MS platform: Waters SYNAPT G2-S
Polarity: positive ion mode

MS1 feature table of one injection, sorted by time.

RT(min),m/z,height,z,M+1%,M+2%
2.45,333.040,6.4e2,-,-,-
2.45,332.989,5.6e2,-,-,-
2.45,318.309,5.4e2,-,-,-
2.45,333.071,5.1e2,-,-,-
2.45,332.929,5.1e2,-,-,-
2.46,226.103,8.4e2,-,-,-
2.46,337.137,6.9e2,-,-,-
2.46,302.099,5.4e2,-,-,-
2.49,1132.286,6.3e2,-,-,-
2.52,281.046,9.6e2,-,-,-
2.54,332.874,5.8e2,-,-,-
2.55,1056.253,6.7e2,-,-,-
2.55,333.057,4.9e2,-,-,-
2.56,376.354,5.9e2,-,-,-
2.56,364.314,5.0e2,-,-,-
2.58,226.107,5.6e2,-,-,-
2.62,533.879,5.7e2,-,-,-
2.63,529.880,6.4e2,-,-,-
2.63,231.064,5.0e2,-,-,-
2.64,546.906,6.7e2,-,-,-
2.64,516.229,5.7e2,-,-,-
2.64,324.147,7.9e2,-,-,-
2.64,368.416,5.6e2,-,-,-
2.64,505.229,5.2e2,-,-,-
2.64,346.304,1.0e3,-,-,-
2.64,337.136,6.0e2,-,-,-
2.65,1058.280,8.3e2,-,-,-
2.65,376.349,7.2e2,-,-,-
2.65,324.730,5.6e2,-,-,-
2.65,324.144,5.7e2,-,-,-
2.65,349.325,4.9e2,-,-,-
2.69,614.174,6.0e2,-,-,-
2.69,341.009,5.0e2,-,-,-
2.74,874.249,5.8e2,-,-,-
2.77,1129.299,9.8e2,-,-,-
2.80,351.147,7.3e2,-,-,-
2.80,503.099,6.2e2,-,-,-
2.80,873.248,5.6e2,-,-,-
2.80,948.268,5.3e2,-,-,-
2.82,368.419,5.2e2,-,-,-
2.82,346.300,5.9e2,-,-,-
2.82,295.250,5.3e2,-,-,-
2.83,910.238,1.0e3,-,-,-
2.83,408.170,5.3e2,-,-,-
2.86,332.368,5.6e2,-,-,-
2.86,208.093,5.3e2,-,-,-
2.89,332.298,4.9e2,-,-,-
2.89,516.535,7.2e2,-,-,-
2.89,332.448,5.2e2,-,-,-
2.90,984.245,6.0e2,-,-,-
2.90,1131.295,9.8e2,-,-,-
2.90,422.182,5.1e2,1,42,-
2.91,378.155,4.9e2,-,-,-
2.99,332.988,5.0e2,-,-,-
2.99,307.123,6.2e2,-,-,-
3.03,422.463,6.0e2,-,-,-
3.03,762.191,5.1e2,-,-,-
3.06,226.103,1.0e3,-,-,-
3.06,324.728,5.4e2,-,-,-
3.07,837.217,5.5e2,-,-,-
3.07,333.055,5.2e2,-,-,-
3.07,836.230,7.7e2,-,-,-
3.07,450.165,6.3e2,-,-,-
3.07,332.299,5.2e2,-,-,-
3.07,337.134,5.1e2,-,-,-
3.08,1131.301,8.6e2,-,-,-
3.08,763.200,7.0e2,-,-,-
3.08,386.116,5.6e2,-,-,-
3.11,346.342,5.1e2,-,-,-
3.11,332.908,6.6e2,-,-,-
3.12,1058.271,9.5e2,-,-,-
3.12,388.386,9.1e2,-,-,-
3.12,240.228,8.8e2,-,-,-
3.12,324.142,6.5e2,-,-,-
3.12,516.530,9.7e2,-,-,-
3.19,395.185,1.0e3,-,-,-
3.23,542.557,6.1e2,-,-,-
3.27,269.298,4.9e2,-,-,-
3.28,324.146,6.7e2,-,-,-
3.28,376.349,5.6e2,-,-,-
3.28,361.136,5.5e2,-,-,-
3.28,364.136,5.4e2,-,-,-
3.29,324.729,6.3e2,-,-,-
3.29,231.062,7.4e2,-,-,-
3.29,341.011,5.4e2,-,-,-
3.32,710.192,7.7e2,-,-,-
3.32,1132.291,7.5e2,1,44,-
3.32,256.960,5.0e2,-,-,-
3.33,422.185,6.1e2,-,-,-
3.33,170.126,5.6e2,-,-,-
3.33,450.167,5.5e2,-,-,-
3.33,483.247,5.3e2,-,-,-
3.44,948.263,5.4e2,-,-,-
3.44,1058.280,7.5e2,-,-,-
3.49,208.093,7.3e2,-,-,-
3.49,529.880,5.8e2,-,-,-
3.49,302.099,5.1e2,-,-,-
3.49,505.228,5.1e2,-,-,-
3.50,984.254,9.1e2,-,-,-
3.50,154.084,8.9e2,-,-,-
3.50,439.209,5.0e2,-,-,-
3.50,1058.269,8.7e2,-,-,-
3.50,1133.289,5.1e2,-,-,-
3.51,346.122,7.1e2,-,-,-
3.51,337.133,5.6e2,-,-,-
3.53,96.920,9.6e2,-,-,-
3.54,434.192,8.7e2,-,-,-
3.54,307.123,6.3e2,-,-,-
3.54,114.891,8.9e2,-,-,-
3.54,226.103,7.8e2,-,-,-
3.55,570.586,9.1e2,-,-,-
3.55,158.010,6.9e2,-,-,-
3.55,332.299,5.6e2,-,-,-
3.55,324.142,6.6e2,-,-,-
3.55,614.170,6.2e2,-,-,-
3.56,766.251,5.8e2,1,50,-
3.60,551.621,8.0e2,-,-,-
3.60,873.250,7.5e2,-,-,-
3.60,947.262,6.9e2,-,-,-
3.63,688.195,5.0e2,-,-,-
3.68,215.252,5.1e2,-,-,-
3.68,911.234,4.9e2,-,-,-
3.70,539.153,5.9e2,-,-,-
3.71,332.986,6.6e2,-,-,-
3.71,710.198,6.5e2,-,-,-
3.71,346.340,6.1e2,-,-,-
3.73,614.164,5.8e2,-,-,-
3.75,1058.273,9.2e2,-,-,-
3.75,516.232,7.1e2,-,-,-
3.75,614.171,6.4e2,-,-,-
3.75,124.022,5.6e2,-,-,-
3.76,378.158,8.7e2,-,-,-
3.76,338.155,5.1e2,-,-,-
3.76,752.231,7.9e2,-,-,-
3.76,570.582,6.6e2,-,-,-
3.76,324.147,6.6e2,-,-,-
3.76,332.297,5.4e2,-,-,-
3.76,253.117,5.1e2,-,-,-
3.77,910.233,9.4e2,-,-,-
3.77,280.113,6.1e2,-,-,-
3.80,1132.284,5.6e2,-,-,-
3.84,984.248,7.8e2,-,-,-
3.84,324.141,5.0e2,-,-,-
3.88,281.044,8.2e2,-,-,-
3.88,346.304,6.1e2,-,-,-
3.89,516.530,1.0e3,-,-,-
3.89,253.114,8.6e2,-,-,-
3.89,836.226,9.7e2,-,-,-
3.93,910.238,9.0e2,1,46,-
3.93,985.263,5.0e2,-,-,-
3.93,911.236,4.9e2,-,-,-
3.93,1058.278,7.7e2,-,-,-
3.93,503.097,6.6e2,-,-,-
3.93,516.229,5.5e2,-,-,-
3.94,1132.294,8.6e2,-,-,-
3.94,333.068,5.7e2,-,-,-
3.94,522.588,5.6e2,-,-,-
3.97,124.085,5.1e2,-,-,-
4.00,280.115,6.5e2,-,-,-
4.00,422.187,6.2e2,-,-,-
4.00,450.166,6.1e2,-,-,-
4.00,324.142,5.2e2,-,-,-
4.01,1054.286,1.0e3,-,-,-
4.01,270.309,7.8e2,-,-,-
4.01,516.231,5.6e2,-,-,-
4.01,483.247,5.1e2,-,-,-
4.01,170.126,6.2e2,-,-,-
4.01,529.879,5.9e2,-,-,-
4.06,762.206,8.6e2,-,-,-
4.10,488.498,7.0e2,-,-,-
4.10,332.297,4.9e2,-,-,-
4.14,614.166,5.1e2,-,-,-
4.15,460.472,6.8e2,-,-,-
4.17,873.248,5.4e2,1,54,-
4.17,231.062,6.6e2,-,-,-
4.17,337.135,5.2e2,-,-,-
4.19,215.252,5.2e2,-,-,-
4.22,836.220,9.0e2,-,-,-
4.22,1057.289,6.3e2,-,-,-
4.22,581.281,6.2e2,-,-,-
4.22,1058.266,7.1e2,-,-,-
4.22,429.082,5.9e2,-,-,-
4.23,1058.278,7.4e2,-,-,-
4.28,762.204,1.1e3,-,-,-
4.28,505.229,5.7e2,-,-,-
4.31,947.265,5.1e2,1,84,-
4.34,388.387,8.8e2,-,-,-
4.34,335.332,6.4e2,-,-,-
4.34,364.137,5.2e2,-,-,-
4.35,1131.295,9.1e2,-,-,-
4.35,402.403,6.6e2,-,-,-
4.36,984.255,1.0e3,-,-,-
4.36,332.985,5.9e2,-,-,-
4.36,378.160,5.5e2,-,-,-
4.39,395.184,8.0e2,-,-,-
4.39,346.304,9.9e2,-,-,-
4.39,529.878,5.6e2,-,-,-
4.40,613.178,5.0e2,-,-,-
4.40,332.893,4.9e2,-,-,-
4.41,1057.261,6.3e2,-,-,-
4.44,910.240,9.0e2,-,-,-
4.44,836.230,5.4e2,-,-,-
4.44,324.147,5.9e2,-,-,-
4.44,187.141,5.1e2,-,-,-
4.44,1129.312,4.9e2,-,-,-
4.45,1131.281,8.1e2,-,-,-
4.45,240.227,7.9e2,-,-,-
4.45,111.090,7.6e2,-,-,-
4.45,324.142,5.9e2,-,-,-
4.45,343.289,5.0e2,-,-,-
4.51,947.263,5.5e2,-,-,-
4.52,332.966,5.3e2,-,-,-
4.52,59.060,5.3e2,-,-,-
4.54,570.592,7.1e2,-,-,-
4.54,280.092,5.2e2,-,-,-
4.56,874.254,5.9e2,-,-,-
4.57,258.276,9.5e2,-,-,-
4.57,1132.294,6.8e2,-,-,-
4.57,488.501,6.1e2,-,-,-
4.58,333.003,5.4e2,-,-,-
4.58,528.504,5.0e2,-,-,-
4.58,984.255,7.5e2,-,-,-
4.58,332.928,4.9e2,-,-,-
4.60,346.305,8.5e2,-,-,-
4.60,529.880,6.1e2,-,-,-
4.61,402.402,8.3e2,-,-,-
4.61,240.229,6.7e2,-,-,-
4.61,1058.268,8.1e2,-,-,-
4.62,570.587,7.8e2,-,-,-
4.62,551.622,7.0e2,-,-,-
4.62,346.341,6.1e2,1,31,-
4.62,388.384,4.9e2,-,-,-
4.62,352.206,5.6e2,-,-,-
4.65,335.334,6.9e2,-,-,-
4.65,332.977,5.4e2,-,-,-
4.65,422.184,5.1e2,-,-,-
4.65,542.557,4.9e2,-,-,-
4.65,836.221,9.4e2,-,-,-
4.65,230.244,9.4e2,-,-,-
4.65,191.069,4.9e2,-,-,-
4.69,533.874,8.7e2,-,-,-
4.69,538.159,5.3e2,-,-,-
4.72,875.248,5.2e2,-,-,-
4.75,332.964,5.3e2,-,-,-
4.77,836.223,7.0e2,-,-,-
4.78,1131.306,5.6e2,-,-,-
4.82,128.116,5.9e2,-,-,-
4.82,516.232,6.5e2,-,-,-
4.82,338.159,7.0e2,-,-,-
4.83,910.251,5.0e2,-,-,-
4.87,395.186,7.7e2,-,-,-
4.88,983.265,8.5e2,1,72,-
4.88,338.156,5.8e2,-,-,-
4.88,612.171,1.0e3,-,-,-
4.88,333.067,5.5e2,-,-,-
4.88,335.337,8.2e2,-,-,-
4.88,349.323,5.8e2,-,-,-
4.89,327.378,4.9e2,-,-,-
4.91,240.228,9.7e2,-,-,-
4.91,1128.294,9.1e2,-,-,-
4.96,1057.284,5.2e2,-,-,-
5.00,874.246,5.3e2,-,-,-
5.00,374.334,5.2e2,-,-,-
5.00,873.251,5.4e2,-,-,-
5.00,333.001,5.3e2,-,-,-
5.00,1057.275,9.9e2,1,63,-
5.00,836.223,6.1e2,-,-,-
5.00,551.624,6.0e2,-,-,-
5.00,488.500,5.5e2,-,-,-
5.00,343.290,5.4e2,-,-,-
5.00,875.255,5.2e2,-,-,-
5.01,983.270,7.8e2,-,-,-
5.01,1056.260,6.4e2,-,-,-
5.03,550.905,6.0e2,-,-,-
5.03,527.885,5.2e2,-,-,-
5.05,1129.293,9.8e2,-,-,-
5.05,550.901,8.2e2,-,-,-
5.05,909.248,1.0e3,-,-,-
5.08,530.878,5.5e2,-,-,-
5.08,542.911,5.5e2,1,46,-
5.08,1132.290,5.8e2,-,-,-
5.11,534.877,6.2e2,-,-,-
5.12,1129.297,8.7e2,-,-,-
5.12,338.158,6.7e2,-,-,-
5.12,531.882,6.3e2,-,-,-
5.12,269.095,7.9e2,-,-,-
5.12,335.333,6.4e2,-,-,-
5.13,366.403,5.1e2,-,-,-
5.13,1128.280,5.1e2,-,-,-
5.17,949.266,7.0e2,-,-,-
5.17,875.248,7.0e2,1,44,-
5.17,948.265,6.6e2,-,-,-
5.17,349.319,5.2e2,-,-,-
5.19,285.332,5.6e2,-,-,-
5.21,761.197,7.2e2,-,-,-
5.21,335.334,7.2e2,-,-,-
5.29,1055.261,5.3e2,-,-,-
5.29,516.233,7.2e2,-,-,-
5.30,874.250,6.7e2,-,-,-
5.30,551.620,7.2e2,-,-,-
5.32,612.170,9.2e2,-,-,-
5.33,184.194,5.7e2,-,-,-
5.33,1057.267,6.3e2,-,-,-
5.34,908.254,7.6e2,-,-,-
5.34,332.298,6.8e2,-,-,-
5.36,1130.302,5.7e2,-,-,-
5.40,873.249,1.1e3,-,-,-
5.40,947.266,1.1e3,-,-,-
5.40,687.194,6.8e2,-,-,-
5.40,949.271,6.6e2,-,-,-
5.40,349.322,5.1e2,-,-,-
5.42,1131.297,6.4e2,-,-,-
5.42,909.250,6.3e2,-,-,-
5.42,836.221,6.2e2,-,-,-
5.42,376.352,5.6e2,-,-,-
5.46,984.253,5.8e2,-,-,-
5.46,327.375,5.2e2,-,-,-
5.46,835.234,5.3e2,-,-,-
5.46,542.913,5.3e2,-,-,-
5.50,982.267,7.4e2,-,-,-
5.51,202.177,6.8e2,-,-,-
5.52,488.500,6.0e2,-,-,-
5.53,550.900,1.0e3,-,-,-
5.55,547.910,6.4e2,-,-,-
5.56,1130.305,5.3e2,-,-,-
5.56,611.178,1.0e3,-,-,-
5.56,402.404,6.6e2,-,-,-
5.57,984.261,5.2e2,1,43,-
5.59,1128.295,8.7e2,-,-,-
5.59,947.274,5.8e2,-,-,-
5.59,1131.298,5.6e2,-,-,-
5.64,1056.288,7.9e2,-,-,-
5.64,570.582,5.3e2,-,-,-
5.67,611.173,9.0e2,-,-,-
5.67,286.304,5.6e2,-,-,-
5.67,688.183,5.4e2,-,-,-
5.72,910.237,7.0e2,-,-,-
5.72,516.233,5.6e2,1,46,-
5.73,422.182,6.6e2,1,40,-
5.73,516.228,5.1e2,-,-,-
5.74,1058.280,5.0e2,-,-,-
5.76,611.178,7.0e2,-,-,-
5.79,493.222,5.8e2,-,-,-
5.79,376.350,5.8e2,-,-,-
5.80,687.188,9.6e2,-,-,-
5.80,836.210,6.5e2,1,50,-
5.80,280.111,5.0e2,-,-,-
5.81,212.231,8.5e2,-,-,-
5.81,83.084,7.9e2,-,-,-
5.81,710.195,7.4e2,-,-,-
5.81,355.063,7.0e2,-,-,-
5.85,338.152,6.9e2,-,-,-
5.87,152.068,6.7e2,-,-,-
5.87,536.154,6.6e2,-,-,-
5.88,409.196,8.5e2,-,-,-
5.88,1057.290,6.3e2,-,-,-
5.88,139.121,5.8e2,-,-,-
5.90,375.091,7.6e2,-,-,-
5.90,1059.273,4.9e2,-,-,-
5.90,1128.282,7.8e2,-,-,-
5.91,307.123,5.3e2,-,-,-
5.91,414.161,5.1e2,-,-,-
5.91,429.080,5.0e2,-,-,-
5.93,836.220,1.1e3,-,-,-
5.93,1131.291,9.0e2,-,-,-
5.95,275.100,5.9e2,-,-,-
5.95,550.612,5.7e2,-,-,-
5.95,231.064,4.9e2,-,-,-
5.96,516.531,9.0e2,-,-,-
5.96,768.230,8.3e2,-,-,-
5.96,128.069,5.8e2,-,-,-
5.97,355.065,5.2e2,-,-,-
5.97,373.134,7.6e2,-,-,-
5.97,402.090,7.6e2,-,-,-
5.97,395.186,6.8e2,-,-,-
5.97,388.386,8.0e2,-,-,-
5.98,530.880,8.6e2,-,-,-
5.98,152.068,8.4e2,-,-,-
6.01,570.588,6.5e2,-,-,-
6.01,542.913,5.8e2,-,-,-
6.01,439.208,5.8e2,-,-,-
6.01,1132.303,5.7e2,-,-,-
6.01,422.183,6.3e2,-,-,-
6.01,297.138,6.3e2,-,-,-
6.01,268.259,5.2e2,-,-,-
6.02,1058.273,7.8e2,-,-,-
6.02,1132.288,6.6e2,-,-,-
6.02,570.905,5.0e2,-,-,-
6.02,395.177,4.9e2,-,-,-
6.03,466.221,5.6e2,-,-,-
6.05,409.184,6.8e2,-,-,-
6.05,422.186,6.5e2,-,-,-
6.05,343.289,5.7e2,-,-,-
6.05,762.209,5.1e2,-,-,-
6.08,111.090,5.1e2,-,-,-
6.13,437.222,5.6e2,-,-,-
6.13,281.045,5.4e2,-,-,-
6.13,272.091,5.0e2,-,-,-
6.14,550.612,5.5e2,-,-,-
6.14,550.902,7.9e2,-,-,-
